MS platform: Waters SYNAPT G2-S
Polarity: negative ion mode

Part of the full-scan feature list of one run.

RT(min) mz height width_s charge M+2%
0.11 322.867 5.4e2 8 - -
0.16 248.902 3.4e2 30 - -
0.22 320.886 3.7e2 20 - -
0.31 322.862 5.2e2 10 - -
0.31 290.887 5.0e2 22 - -
0.37 592.870 3.9e2 14 - -
0.44 528.824 5.7e2 14 - -
0.45 566.812 4.9e2 16 - -
0.49 650.863 3.6e2 10 - -
0.51 426.923 3.6e2 16 - -
0.52 254.917 6.0e2 18 - -
0.52 290.948 4.2e2 9 - -
0.54 314.907 3.8e2 9 - -
0.59 440.887 4.2e2 7 - -
0.59 718.754 4.0e2 6 - -
0.60 460.840 5.1e2 5 - -
0.62 582.878 5.6e2 34 - -
0.65 156.896 5.8e2 4 - -
0.67 228.965 2.7e3 3 - -
0.67 308.906 1.9e3 4 - -
0.67 241.012 1.6e3 5 - -
0.67 179.842 8.2e2 4 - -
0.67 259.022 6.3e2 4 - -
0.67 424.823 4.5e2 5 - -
0.69 146.867 2.3e3 4 - -
0.69 144.870 2.2e3 4 - -
0.69 213.017 1.6e3 4 - -
0.69 193.816 1.4e3 4 - -
0.69 211.001 1.3e3 5 - -
0.69 231.027 9.2e2 6 - -
0.69 96.970 8.1e2 11 - -
0.69 177.845 7.4e2 4 - -
0.71 158.847 1.5e3 5 - -
0.71 152.996 1.2e3 6 - -
0.71 166.834 8.7e2 4 - -
0.71 161.843 6.4e2 4 - -
0.72 346.015 1.8e3 4 - -
0.72 181.029 1.8e3 4 - -
0.72 324.093 1.5e3 7 - -
0.72 132.031 1.2e3 8 - -
